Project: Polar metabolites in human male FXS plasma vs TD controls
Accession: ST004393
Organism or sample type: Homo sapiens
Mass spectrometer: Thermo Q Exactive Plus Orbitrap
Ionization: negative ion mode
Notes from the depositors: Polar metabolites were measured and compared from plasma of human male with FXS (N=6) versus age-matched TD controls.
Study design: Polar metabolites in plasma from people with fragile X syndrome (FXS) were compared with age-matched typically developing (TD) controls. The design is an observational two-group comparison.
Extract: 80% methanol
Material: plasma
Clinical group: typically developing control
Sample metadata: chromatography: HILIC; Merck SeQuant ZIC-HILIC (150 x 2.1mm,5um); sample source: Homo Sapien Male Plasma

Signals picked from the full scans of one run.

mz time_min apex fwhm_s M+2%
463.307 2.43 1.7e5 5 -
513.271 2.43 1.6e5 7 -
213.963 2.43 1.6e5 9 -
255.135 2.43 1.4e5 5 -
197.082 2.43 1.3e5 6 -
188.093 2.43 1.3e5 7 -
255.160 2.43 1.2e5 19 -
265.108 2.43 9.9e4 4 -
227.129 2.43 9.6e4 10 -
244.132 2.43 8.8e4 6 -
429.213 2.43 8.8e4 13 -
261.134 2.43 8.1e4 10 -
269.623 2.43 8.0e4 5 -
245.139 2.43 7.2e4 11 -
225.077 2.43 7.1e4 14 -
327.145 2.43 7.0e4 6 -
443.156 2.43 4.4e5 6 -
257.176 2.43 3.1e5 6 -
333.207 2.43 2.9e5 20 -
376.226 2.43 2.3e5 7 -
221.074 2.43 2.0e5 5 -
380.258 2.43 1.6e5 7 -
481.245 2.43 1.4e5 6 -
417.213 2.43 1.4e5 7 -
627.376 2.43 1.4e5 6 -
243.135 2.43 1.2e5 6 -
525.271 2.43 1.1e5 6 -
350.210 2.43 9.7e4 6 -
608.345 2.43 8.7e4 6 -
309.102 2.43 7.5e4 4 -
610.360 2.43 7.1e4 6 -
185.082 2.45 2.6e5 20 -
146.054 2.45 2.0e5 13 -
138.030 2.45 1.7e5 17 -
110.043 2.45 1.6e5 6 -
139.039 2.45 1.4e5 13 -
128.083 2.45 1.2e5 6 -
303.669 2.45 1.2e5 6 -
126.055 2.45 1.1e5 21 -
147.055 2.45 1.0e5 6 -
